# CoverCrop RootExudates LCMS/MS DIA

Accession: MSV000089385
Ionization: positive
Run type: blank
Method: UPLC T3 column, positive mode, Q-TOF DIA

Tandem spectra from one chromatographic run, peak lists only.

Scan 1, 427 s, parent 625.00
strong (>30%): 84.960 279.094 309.131
medium (5-30%): 91.054 97.968 98.962 100.077 201.046 280.098 301.075 310.135 333.205 335.219 353.193
weak (<5%): 77.038 93.071 105.071 113.061 124.086 202.050 229.142 263.163 265.179 277.179 305.172 336.223 337.236 351.223

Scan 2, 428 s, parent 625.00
strong (>30%): 84.960 201.047 279.094 309.131
medium (5-30%): 91.054 97.969 98.962 100.075 124.086 263.162 277.179 280.098 301.077 310.136 333.204 335.219 337.236 349.197 351.215 353.192
weak (<5%): 77.039 96.962 202.051 221.115 229.139 249.144 305.175 369.225

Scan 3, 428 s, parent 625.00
strong (>30%): 84.959 201.047 279.094 309.131 335.219
medium (5-30%): 91.055 95.086 96.960 97.969 98.962 100.076 100.957 124.087 137.058 229.143 249.148 280.096 293.170 301.076 305.172 310.136 333.204 334.210 337.231 347.184 349.198 351.213 353.190

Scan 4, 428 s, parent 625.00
strong (>30%): 84.960 201.046 279.094 309.131 335.218
medium (5-30%): 79.054 91.055 95.087 96.961 97.970 98.962 100.076 124.087 221.151 229.142 263.082 263.162 265.178 274.276 280.099 293.175 301.076 305.174 333.203 337.237 349.196 351.214 353.195

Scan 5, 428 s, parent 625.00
strong (>30%): 84.960 201.047 279.093 333.204 335.220
medium (5-30%): 91.056 95.085 96.962 97.969 98.962 100.076 105.070 110.009 124.087 137.059 229.142 249.149 263.080 263.161 280.098 301.075 309.131 334.207 336.224 337.235 347.183 349.200 351.215

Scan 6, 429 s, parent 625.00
strong (>30%): 84.960 201.047 279.094 333.203 335.220
medium (5-30%): 91.055 96.961 97.970 98.962 100.076 124.089 229.142 235.089 235.133 249.144 256.266 263.082 263.162 265.109 280.099 301.078 305.172 309.133 336.225 337.235 349.197 351.214 369.223

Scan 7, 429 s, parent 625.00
strong (>30%): 84.960 201.047 263.082 279.095 333.205 335.219
medium (5-30%): 77.039 91.054 96.963 97.969 98.963 100.075 110.009 124.091 229.143 235.129 249.147 256.264 263.165 277.179 280.099 301.077 305.175 334.208 336.223 337.235 349.198 351.216

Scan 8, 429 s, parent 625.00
strong (>30%): 84.960 201.047 263.082 279.093 333.203 335.219
medium (5-30%): 91.054 93.070 97.969 98.962 100.076 124.087 202.053 219.094 223.100 229.141 235.088 256.265 263.161 264.084 274.274 277.175 280.097 301.076 305.172 337.234 349.198 351.213

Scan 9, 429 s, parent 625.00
strong (>30%): 84.960 201.047 263.081 279.094 333.204 335.220
medium (5-30%): 91.055 96.961 97.970 98.961 100.077 124.088 126.129 202.051 229.141 235.088 256.264 263.163 271.187 277.179 280.094 288.289 301.077 334.207 337.234 349.196 351.212 353.160

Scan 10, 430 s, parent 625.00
strong (>30%): 84.960 201.046 263.082 279.094 333.204 335.220
medium (5-30%): 95.086 96.963 97.968 98.962 100.076 124.088 126.129 219.093 229.141 235.087 249.148 263.161 271.188 277.180 280.095 288.290 301.076 336.224 337.235 349.201 351.212 353.157

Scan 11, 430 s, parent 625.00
strong (>30%): 84.960 201.047 263.082 279.094 288.290 333.204 335.219 353.157
medium (5-30%): 91.055 97.970 98.962 100.076 106.087 124.087 126.128 219.092 229.140 235.089 249.145 263.161 271.188 280.099 301.076 334.206 337.235 349.196 351.210 354.160

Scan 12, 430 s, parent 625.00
strong (>30%): 84.960 201.047 279.094 288.289 353.157
medium (5-30%): 97.969 98.961 100.076 105.070 106.086 113.060 124.086 126.128 229.140 235.088 263.081 263.161 271.188 277.180 280.097 289.295 301.077 305.172 333.204 335.220 349.205 351.216 354.162

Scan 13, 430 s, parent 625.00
strong (>30%): 84.960 353.157
medium (5-30%): 97.970 98.962 100.076 126.129 201.047 263.082 271.188 279.094 288.290 301.075 333.203 335.219 354.161
weak (<5%): 91.055 105.070 113.060 124.088 151.073 223.101 229.141 263.162 272.257 277.177 280.100 337.235 349.201

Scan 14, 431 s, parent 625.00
strong (>30%): 353.157
medium (5-30%): 84.960 100.076 201.046 271.189 279.094 288.290 333.205 335.219 354.160
weak (<5%): 77.040 91.055 96.960 97.969 98.963 113.060 124.087 126.130 229.141 249.146 263.081 263.165 272.258 280.098 301.075 337.236 349.199 351.218

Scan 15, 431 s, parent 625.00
strong (>30%): 353.157
medium (5-30%): 84.960 100.076 201.047 279.094 333.205 335.220 354.161
weak (<5%): 91.054 96.961 97.969 98.962 113.060 124.089 229.141 263.082 263.163 267.125 271.188 272.259 277.178 280.097 288.291 301.075 337.234 349.200 351.215 355.163

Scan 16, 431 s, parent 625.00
strong (>30%): 353.157
medium (5-30%): 84.960 100.076 113.060 201.046 279.093 333.203 335.219 354.161
weak (<5%): 91.054 97.969 98.961 124.087 214.255 221.118 223.100 229.141 263.082 263.160 267.122 271.188 272.260 288.289 301.076 337.234 349.193 351.213 355.161

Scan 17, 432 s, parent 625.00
strong (>30%): 353.157
medium (5-30%): 84.960 100.076 113.060 201.046 279.095 333.204 335.220 354.161
weak (<5%): 91.056 96.962 97.970 98.962 105.070 124.087 214.254 263.083 263.163 265.179 267.126 271.187 272.260 280.100 301.077 337.233 349.195 351.216 355.160

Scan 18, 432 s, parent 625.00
strong (>30%): 353.157
medium (5-30%): 84.960 100.076 113.061 201.047 279.094 333.204 335.220 349.197 354.160
weak (<5%): 91.054 93.070 96.961 97.968 98.963 124.087 214.255 229.142 263.081 263.159 267.126 271.189 277.178 280.097 301.075 305.172 351.212 355.164

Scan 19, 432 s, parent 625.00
strong (>30%): 353.157
medium (5-30%): 84.960 100.075 201.047 214.253 271.189 279.094 333.204 335.220 349.198 354.161
weak (<5%): 79.055 91.055 95.087 96.962 97.968 98.962 113.060 124.087 207.101 229.141 263.083 263.163 277.177 280.096 291.194 301.077 355.166

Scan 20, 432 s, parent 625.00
strong (>30%): 84.960 353.157
medium (5-30%): 91.055 97.970 98.963 100.076 201.047 214.253 263.164 271.189 279.093 301.077 333.204 335.219 349.198 354.161
weak (<5%): 77.039 95.086 96.962 107.085 113.060 124.087 229.141 277.179 280.097 291.193 337.235 365.166

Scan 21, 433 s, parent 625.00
strong (>30%): 84.960 201.047 279.094 353.157
medium (5-30%): 91.055 93.068 97.969 98.962 100.076 105.071 113.061 124.086 202.050 214.254 229.141 263.162 271.188 280.099 291.197 301.076 333.205 334.208 335.220 337.236 349.198 351.213 354.161 365.169

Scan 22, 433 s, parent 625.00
strong (>30%): 84.960 201.046 279.094 333.204 335.219 353.157
medium (5-30%): 91.054 93.071 97.969 98.962 100.076 105.070 110.010 124.086 214.254 229.141 235.131 263.161 271.188 280.097 291.197 301.076 305.171 337.234 349.196 351.216 354.161 513.270

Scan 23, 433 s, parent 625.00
strong (>30%): 84.960 201.047 279.093 333.205 335.218 353.158
medium (5-30%): 91.054 95.087 96.960 97.968 98.961 100.076 107.050 124.087 193.121 214.253 221.116 229.140 249.147 263.162 271.190 277.177 280.097 301.076 337.237 349.197 351.210 513.268

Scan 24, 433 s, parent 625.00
strong (>30%): 84.960 201.046 279.094 333.203 335.220
medium (5-30%): 91.055 93.071 96.961 97.969 98.963 100.076 124.088 214.251 229.142 249.148 263.161 265.176 277.178 280.098 301.075 305.174 307.191 337.234 349.197 351.214 353.157 353.232 513.268

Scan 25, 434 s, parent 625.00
strong (>30%): 84.960 201.046 279.093 335.218
medium (5-30%): 81.070 91.056 96.963 97.969 98.962 100.076 124.088 202.050 214.254 223.102 229.141 249.151 263.163 277.178 279.157 280.098 301.076 305.168 333.203 337.234 349.198 351.214 353.162 513.270

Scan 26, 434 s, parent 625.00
strong (>30%): 84.960 201.046 279.093 333.204 335.219
medium (5-30%): 91.054 93.070 96.962 97.969 98.960 100.076 105.071 110.008 124.087 202.050 229.140 249.146 265.177 277.141 280.096 299.183 301.076 305.172 337.234 349.199 351.214 397.183 513.267

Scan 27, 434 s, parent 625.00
strong (>30%): 84.960 201.047 279.093 335.219
medium (5-30%): 91.055 96.962 97.969 98.963 100.076 100.957 124.087 137.059 202.049 229.143 263.160 265.176 277.176 299.184 301.073 305.167 333.205 336.225 337.239 349.197 351.212 353.231 397.185 513.268

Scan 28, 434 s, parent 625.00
strong (>30%): 84.960 201.047 279.094 335.219
medium (5-30%): 91.055 96.962 97.969 98.963 100.076 124.086 137.059 140.070 172.170 202.051 221.149 229.142 263.162 280.097 299.184 301.076 305.172 307.185 333.205 336.224 349.198 351.215 397.184 513.268

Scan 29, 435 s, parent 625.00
strong (>30%): 84.960 201.047 279.094 333.204 335.219 397.184
medium (5-30%): 91.055 95.086 96.961 97.968 98.963 100.076 124.086 172.170 221.154 229.140 249.146 263.161 280.098 299.184 301.074 305.175 337.234 349.193 351.216 398.187 513.268 531.257

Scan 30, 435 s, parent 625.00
strong (>30%): 84.960 201.047 279.093 397.182
medium (5-30%): 81.071 91.054 95.086 96.961 97.969 98.961 100.076 124.085 172.170 229.141 263.161 277.175 280.097 299.184 301.077 333.204 335.218 337.235 349.203 351.213 398.188 513.269 531.258
weak (<5%): 88.076

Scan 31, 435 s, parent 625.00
strong (>30%): 84.960 397.183
medium (5-30%): 91.055 97.970 98.962 100.075 124.088 172.169 201.046 228.270 263.164 279.094 299.182 301.077 333.203 335.218 398.188 531.259
weak (<5%): 96.961 113.059 249.146 277.177 280.098 305.173 337.236 349.199 351.213 513.268

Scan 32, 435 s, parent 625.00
strong (>30%): 84.960 397.183
medium (5-30%): 100.076 172.170 201.046 228.271 279.093 301.075 333.204 335.220 398.186 531.257
weak (<5%): 88.077 91.056 97.969 98.962 113.061 124.087 229.140 242.286 249.147 263.163 280.098 299.183 337.234 349.196 351.213 399.192

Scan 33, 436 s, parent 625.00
strong (>30%): 397.183
medium (5-30%): 84.960 100.076 172.169 201.047 228.270 242.285 279.093 333.204 335.220 398.187
weak (<5%): 91.053 93.070 96.961 97.969 98.963 113.061 124.087 229.144 230.247 263.163 277.179 280.096 301.075 305.172 349.198 399.187 531.259

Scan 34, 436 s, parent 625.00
strong (>30%): 397.183
medium (5-30%): 84.960 97.969 100.076 172.169 201.047 228.270 242.284 279.093 333.202 335.219 398.187
weak (<5%): 91.055 98.962 113.060 124.088 229.144 230.248 243.287 263.162 277.178 280.097 301.074 337.235 349.198 351.213 399.191 531.260

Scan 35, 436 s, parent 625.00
strong (>30%): 84.960 242.284 397.183
medium (5-30%): 97.970 100.076 201.046 228.270 279.094 333.204 335.219 398.187
weak (<5%): 91.055 98.962 110.010 113.061 124.087 130.159 172.170 229.140 230.248 235.133 243.287 263.162 265.179 280.096 301.076 305.172 531.260

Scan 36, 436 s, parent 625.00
strong (>30%): 84.960 242.285 397.183
medium (5-30%): 97.969 98.962 100.076 201.047 228.269 230.249 243.287 279.094 301.076 333.204 335.220 398.186
weak (<5%): 71.086 91.054 113.060 124.087 130.159 172.170 202.054 229.141 277.176 305.170 337.236 349.199 557.289

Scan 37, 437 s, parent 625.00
strong (>30%): 84.960 242.285 397.183
medium (5-30%): 97.969 98.962 100.076 124.087 130.160 201.046 228.270 230.249 243.288 263.162 279.094 280.097 301.079 333.204 335.219 337.237 398.187 557.293
weak (<5%): 71.085 91.054 110.011 202.050 277.178 349.198 351.215

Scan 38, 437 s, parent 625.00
strong (>30%): 84.960 201.046 242.284 279.093 397.182
medium (5-30%): 91.054 96.961 97.970 98.962 100.076 124.087 130.159 228.269 229.140 230.252 243.289 263.161 277.176 280.096 301.075 305.171 333.204 335.220 337.233 349.195 351.212 398.186 557.294

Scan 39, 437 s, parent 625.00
strong (>30%): 84.960 201.047 242.284 279.094 333.204 397.183 557.293
medium (5-30%): 91.054 96.962 97.970 98.963 100.076 110.010 124.086 130.161 229.141 243.286 263.161 277.179 280.096 301.078 305.175 335.220 337.236 347.184 349.197 398.186 558.300

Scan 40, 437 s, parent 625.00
strong (>30%): 84.960 201.047 242.285 279.094 335.220 557.293
medium (5-30%): 91.054 95.085 96.962 97.969 98.962 100.076 124.087 229.140 243.286 249.147 263.163 277.178 280.097 301.076 307.189 333.206 337.245 349.197 351.214 397.183 431.267 558.297

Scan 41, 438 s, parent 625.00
strong (>30%): 84.959 201.046 279.093 335.219 557.292
medium (5-30%): 91.054 96.961 97.969 98.962 100.076 100.958 124.085 229.142 242.284 249.148 263.163 277.176 280.099 301.076 307.192 333.205 337.238 349.198 351.216 353.225 397.185 431.263 558.297

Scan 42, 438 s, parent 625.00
strong (>30%): 84.960 201.046 279.093 557.292
medium (5-30%): 91.054 95.087 96.961 97.969 98.963 100.076 105.070 110.009 124.086 229.143 242.283 249.147 263.163 265.146 280.096 301.075 319.229 333.204 335.219 337.233 349.200 399.239 495.127 558.296

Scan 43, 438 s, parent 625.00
strong (>30%): 84.960 201.047 279.094 335.219
medium (5-30%): 91.055 96.963 97.967 97.973 98.963 100.076 100.959 105.070 124.085 137.060 207.098 229.142 249.149 263.162 265.142 277.178 301.076 305.170 333.204 347.186 349.198 351.215 431.263 557.296

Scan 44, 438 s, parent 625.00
strong (>30%): 84.960 201.046 279.094 335.220
medium (5-30%): 91.055 97.969 98.962 100.076 110.010 124.087 179.105 207.101 221.115 229.139 235.171 249.146 263.164 277.179 280.098 291.193 301.076 305.173 333.204 337.236 349.201 351.214 431.264 557.295

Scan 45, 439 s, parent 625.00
strong (>30%): 84.960 201.047 279.093
medium (5-30%): 91.053 96.962 97.969 98.962 100.076 110.008 124.087 179.104 229.140 235.169 249.150 262.146 263.161 277.179 280.099 301.075 305.174 333.204 335.220 337.231 349.199 351.214 431.265 441.210 505.335

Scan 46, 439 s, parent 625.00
strong (>30%): 84.960 201.046 279.094 335.219 441.209
medium (5-30%): 91.055 97.969 98.962 100.075 124.087 179.105 207.101 207.134 229.140 235.169 262.144 263.162 277.178 280.096 301.077 305.172 333.204 337.232 347.182 349.205 351.214 431.263 505.333

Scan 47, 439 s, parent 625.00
strong (>30%): 84.960 201.046 279.093 335.219 441.209
medium (5-30%): 91.056 95.086 97.969 98.961 100.075 105.071 124.088 179.106 202.051 229.141 235.169 262.144 263.160 277.180 280.097 301.074 305.172 333.204 349.195 351.213 431.262 442.214 505.340

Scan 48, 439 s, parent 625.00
strong (>30%): 84.960 201.046 279.094 441.209
medium (5-30%): 91.053 97.969 98.962 100.076 110.010 113.061 124.088 179.105 193.087 229.140 235.169 262.145 263.159 277.179 280.097 301.076 305.173 333.204 335.220 349.200 369.226 431.260 442.210 601.319

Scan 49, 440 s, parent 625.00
strong (>30%): 84.960 201.046 279.093 441.208
medium (5-30%): 91.055 97.969 98.962 100.076 113.060 124.087 229.142 235.170 262.145 263.161 272.257 277.181 280.096 301.075 305.171 333.203 333.215 335.219 337.233 351.217 442.212 505.335 601.321 602.327

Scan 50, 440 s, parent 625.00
strong (>30%): 84.960 201.046 279.093 441.209 601.320
medium (5-30%): 91.054 97.968 98.961 100.076 113.061 124.086 229.141 235.169 262.144 263.163 272.259 277.179 280.097 301.077 333.203 335.221 431.261 442.212 505.335 602.323
weak (<5%): 249.146 288.291 349.198

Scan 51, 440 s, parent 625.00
strong (>30%): 84.960 201.046 279.093 441.209 601.318
medium (5-30%): 91.055 97.968 98.963 100.076 113.060 124.087 179.106 229.140 235.168 262.143 263.161 272.259 277.179 288.291 301.077 333.203 335.219 349.198 351.215 431.265 442.213 505.336 602.321
